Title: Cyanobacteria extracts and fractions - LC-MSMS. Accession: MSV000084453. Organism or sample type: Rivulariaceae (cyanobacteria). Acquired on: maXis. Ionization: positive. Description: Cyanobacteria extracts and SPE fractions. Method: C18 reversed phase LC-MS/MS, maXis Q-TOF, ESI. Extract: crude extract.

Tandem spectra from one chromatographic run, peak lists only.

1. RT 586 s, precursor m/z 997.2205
433.0690 50
467.0985 21
541.1182 100
542.1185 48
543.1165 28
615.1393 25
929.2319 69
930.2333 60
931.2298 51
932.2284 30

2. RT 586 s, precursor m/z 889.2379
167.0324 34
221.0663 26
225.0258 39
239.0788 84
281.0368 26
299.0486 60
355.0608 100
359.0192 76
360.0184 25
429.0818 55

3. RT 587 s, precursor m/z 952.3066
355.0616 14
433.0708 35
434.0714 10
467.0980 28
507.0918 13
541.1190 100
542.1186 45
543.1188 36
615.1381 20
616.1393 11

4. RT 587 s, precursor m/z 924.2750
223.0458 15
284.9963 15
299.0493 30
355.0602 100
356.0615 34
357.0587 19
359.0197 33
371.0923 44
372.0936 15
429.0824 38

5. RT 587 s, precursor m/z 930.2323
299.0501 15
355.0605 41
356.0610 29
357.0589 38
359.0193 16
361.0178 13
371.0920 15
372.0941 14
431.0809 16
930.2311 100

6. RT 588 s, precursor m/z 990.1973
355.0597 5
855.2019 7
856.2085 5
929.2296 49
930.2292 43
931.2288 46
932.2263 23
933.2303 15
934.2264 6
990.1977 100

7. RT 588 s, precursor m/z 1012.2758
101.0406 28
355.0596 75
371.0932 35
429.0813 37
541.1199 34
929.2267 100
930.2318 55
931.2303 28
1009.2238 50
1010.2039 37

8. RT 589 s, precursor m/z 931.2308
299.0482 7
301.0453 7
355.0604 15
356.0608 15
357.0586 20
358.0580 9
359.0200 7
373.0920 7
929.2310 100
931.2293 79

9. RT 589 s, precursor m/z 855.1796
223.0473 5
299.0508 7
355.0610 18
356.0608 12
357.0575 14
359.0178 7
361.0183 5
373.0879 5
431.0794 5
855.1796 100

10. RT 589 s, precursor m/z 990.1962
355.0602 7
855.2118 10
856.2124 10
929.2321 41
930.2321 43
931.2301 36
932.2253 26
933.2180 10
934.2171 6
990.1971 100

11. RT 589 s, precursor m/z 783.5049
142.9109 3
619.3853 3
621.3951 2
738.6078 6
780.1779 4
780.5438 2
780.6116 4
781.1871 24
781.6027 4
783.5045 100

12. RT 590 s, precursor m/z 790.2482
237.0622 78
238.0647 29
284.9964 26
299.0516 43
300.0495 25
355.0609 100
356.0604 37
359.0213 44
371.0922 43
429.0831 38

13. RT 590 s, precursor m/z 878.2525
299.0488 42
355.0620 99
356.0626 34
359.0162 35
433.0682 41
467.0970 55
541.1192 100
542.1206 46
543.1229 45
878.2512 74

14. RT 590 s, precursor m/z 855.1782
181.0485 4
223.0473 4
299.0511 4
301.0477 4
355.0621 12
356.0628 8
357.0589 10
359.0185 6
371.0914 4
855.1771 100

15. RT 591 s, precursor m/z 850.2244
223.0457 18
284.9971 18
299.0500 39
355.0612 100
356.0622 39
357.0606 18
359.0197 33
371.0923 35
429.0831 25
519.1000 25

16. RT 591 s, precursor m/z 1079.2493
149.0199 5
167.0325 4
355.0617 10
359.0179 5
541.1172 7
803.9462 4
804.9462 4
1019.2681 5
1077.2308 5
1079.2515 100

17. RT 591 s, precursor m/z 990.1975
791.0593 4
855.2125 9
856.2114 7
857.2141 4
929.2349 18
930.2347 16
931.2365 13
932.2344 8
933.2296 6
990.1990 100

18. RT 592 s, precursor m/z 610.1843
149.0202 15
167.0320 14
221.0663 19
239.0785 40
266.9850 14
284.9966 36
299.0493 39
355.0606 100
356.0612 35
357.0590 18

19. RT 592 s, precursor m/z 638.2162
355.0549 22
356.0545 22
357.1922 28
635.1440 100
635.4789 25
635.5413 37
636.1433 56
636.3845 32
636.4961 20
636.5500 26

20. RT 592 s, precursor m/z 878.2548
167.0314 14
299.0486 20
355.0607 22
359.0453 46
433.0685 41
467.0969 34
468.0953 20
541.1179 100
542.1187 65
543.1175 31

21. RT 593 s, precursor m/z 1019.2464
237.0624 15
355.0604 7
357.0585 6
670.9534 7
775.0282 7
790.0583 9
791.0566 16
792.0555 9
793.0522 6
1019.2490 100

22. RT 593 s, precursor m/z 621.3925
142.9125 51
475.9886 5
477.9856 9
540.0051 21
558.0154 6
618.1388 10
618.4187 6
619.1343 7
619.4139 5
621.3931 100

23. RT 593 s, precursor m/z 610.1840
149.0197 17
167.0324 16
221.0662 22
239.0784 38
281.0374 16
284.9964 37
299.0493 38
355.0605 100
356.0611 35
357.0586 20

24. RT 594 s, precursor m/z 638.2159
142.9137 76
299.0465 57
355.0597 64
356.0648 39
635.1492 99
635.5135 45
636.1465 100
636.4210 41
636.5135 61
638.2124 50

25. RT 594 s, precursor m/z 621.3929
142.9129 43
455.9841 6
475.9913 6
477.9869 8
540.0015 25
558.0143 9
618.1345 17
618.4147 6
619.1403 13
621.3926 100

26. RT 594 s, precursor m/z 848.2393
284.9938 11
299.0525 19
341.0042 11
355.0596 100
356.0657 17
357.0598 14
359.0174 27
371.0938 36
372.0915 14
621.3929 10

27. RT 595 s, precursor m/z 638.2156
221.0641 20
355.0595 100
356.0575 22
574.5069 39
635.1237 38
635.4879 23
636.1057 22
636.1477 37
636.4316 23
636.5089 24

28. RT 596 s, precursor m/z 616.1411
239.0775 30
241.0761 32
286.9931 35
301.0466 33
355.0596 29
356.0615 62
357.0585 100
358.0582 84
359.0569 37
616.1393 82

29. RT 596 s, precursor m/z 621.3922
142.9127 38
393.9638 5
455.9871 5
475.9905 5
477.9846 9
540.0041 27
558.0173 8
618.1368 17
619.1349 11
621.3922 100

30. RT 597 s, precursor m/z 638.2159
142.9120 42
355.0580 37
379.1777 19
635.1456 100
635.4413 47
635.4918 30
635.5370 34
636.1420 63
636.4281 20
638.2181 35

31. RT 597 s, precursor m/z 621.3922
142.9130 42
331.9444 4
393.9619 5
455.9862 5
475.9874 7
477.9856 8
540.0021 29
541.0066 4
558.0143 9
621.3925 100

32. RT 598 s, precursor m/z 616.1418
239.0786 37
241.0763 35
286.9944 44
301.0480 46
355.0605 44
356.0589 67
357.0596 100
358.0601 87
359.0563 37
616.1380 52

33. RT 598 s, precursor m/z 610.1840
149.0199 14
167.0325 17
221.0660 21
239.0781 40
281.0381 16
284.9965 37
299.0496 42
355.0605 100
356.0619 36
357.0598 21

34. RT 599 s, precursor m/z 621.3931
142.9127 37
393.9633 4
455.9845 3
475.9921 3
477.9858 7
540.0017 15
541.0122 2
558.0154 4
619.4315 2
621.3907 100

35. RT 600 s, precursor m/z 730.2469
237.0625 100
238.0632 22
239.0604 10
311.0866 5

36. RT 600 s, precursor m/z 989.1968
299.0511 4
355.0615 6
356.0591 4
357.0594 3
477.0034 3
489.0548 3
855.2085 3
856.2156 3
930.2296 3
989.1978 100

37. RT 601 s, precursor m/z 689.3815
142.9121 19
621.3926 100
622.3956 45
623.3938 15
686.4445 41
686.8012 15
687.1385 20
687.4680 21
687.5811 5

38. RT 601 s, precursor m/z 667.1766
167.0324 21
225.0237 32
239.0791 27
284.9957 29
341.0089 33
355.0599 34
359.0193 100
360.0188 29
429.0834 26
664.4588 31

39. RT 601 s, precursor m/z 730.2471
237.0625 100
238.0633 22
239.0609 10
311.0856 5

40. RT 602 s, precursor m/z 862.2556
223.0458 15
237.0616 31
299.0498 27
355.0610 100
356.0596 23
357.0595 18
359.0196 23
371.0930 42
372.0941 17
429.0813 32

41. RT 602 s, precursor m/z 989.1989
167.0322 3
239.0784 3
299.0472 7
355.0617 7
356.0612 6
357.0574 4
359.0202 4
371.0912 4
855.2112 3
989.1982 100

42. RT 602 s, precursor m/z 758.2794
142.9131 13
364.3070 13
620.4240 11
621.3903 100
622.3967 37
623.3909 12
714.6010 30
715.6102 23
755.6111 13
756.6005 7

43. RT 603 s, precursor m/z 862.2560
223.0449 12
237.0625 51
284.9960 15
299.0490 34
355.0600 100
356.0611 31
357.0584 15
359.0191 33
371.0921 34
429.0827 26

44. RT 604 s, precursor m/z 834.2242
223.0454 30
284.9957 18
299.0493 40
355.0604 100
356.0610 35
357.0585 20
359.0192 21
371.0933 37
372.0929 15
429.0823 20

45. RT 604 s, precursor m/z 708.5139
439.1976 13
495.2624 80
496.2672 28
551.3270 98
552.3307 41
607.3915 100
608.3954 43
609.3954 7
663.4545 75
664.4579 42

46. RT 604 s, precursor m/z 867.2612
237.0624 60
238.0634 14
284.9960 14
299.0492 32
355.0603 100
356.0609 40
357.0591 25
359.0193 29
371.0923 30
429.0830 24

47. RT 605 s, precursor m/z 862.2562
223.0456 14
237.0624 57
284.9962 17
299.0491 32
355.0605 100
356.0612 29
357.0588 14
359.0192 32
371.0922 36
429.0825 25

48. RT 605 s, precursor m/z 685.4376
621.3932 1
685.4377 100

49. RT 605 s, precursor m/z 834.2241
223.0456 31
284.9964 16
299.0491 39
355.0604 100
356.0604 35
357.0587 19
359.0188 21
371.0920 38
372.0925 13
429.0819 18

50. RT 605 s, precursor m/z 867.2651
237.0623 65
238.0633 15
284.9965 15
299.0492 36
355.0604 100
356.0612 41
357.0590 26
359.0193 32
371.0925 33
429.0823 24

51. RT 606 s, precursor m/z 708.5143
439.1975 16
495.2628 89
496.2662 29
551.3267 100
552.3300 39
607.3901 96
608.3934 38
609.3973 8
663.4548 76
664.4568 37

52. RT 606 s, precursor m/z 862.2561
223.0456 15
237.0625 52
284.9961 16
299.0494 33
355.0605 100
356.0605 31
357.0588 14
359.0191 30
371.0920 33
429.0822 24

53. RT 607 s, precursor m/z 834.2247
223.0457 35
281.0371 14
284.9965 18
299.0495 42
355.0607 100
356.0613 37
357.0592 20
359.0199 21
371.0925 39
429.0822 18

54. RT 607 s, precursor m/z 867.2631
237.0624 64
284.9963 15
299.0492 35
355.0606 100
356.0611 39
357.0590 25
359.0197 30
371.0925 33
372.0929 14
429.0823 25

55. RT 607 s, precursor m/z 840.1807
223.0460 7
299.0500 9
300.0498 7
301.0478 8
355.0607 17
356.0607 14
357.0594 21
358.0583 9
373.0881 6
840.1807 100

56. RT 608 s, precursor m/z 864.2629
223.0458 14
237.0624 59
284.9961 16
299.0492 34
355.0604 100
356.0612 36
357.0590 18
359.0193 32
371.0923 33
429.0824 25

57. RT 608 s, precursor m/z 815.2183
221.0659 19
239.0780 38
281.0373 19
284.9961 20
299.0489 52
355.0602 100
356.0610 34
357.0584 19
359.0196 22
415.0286 16

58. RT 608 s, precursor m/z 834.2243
223.0452 29
225.0269 14
284.9969 13
299.0492 44
355.0602 100
356.0621 34
357.0581 17
359.0203 21
371.0921 34
429.0821 16

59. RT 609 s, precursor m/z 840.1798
223.0461 6
225.0422 5
299.0520 7
300.0508 6
301.0485 7
355.0598 10
356.0615 15
357.0577 13
358.0594 8
840.1808 100

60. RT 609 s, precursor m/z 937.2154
373.0641 42
374.0641 15
447.0861 22
467.0968 13
541.1191 46
542.1179 20
869.2267 100
870.2277 84
871.2261 67
872.2263 32
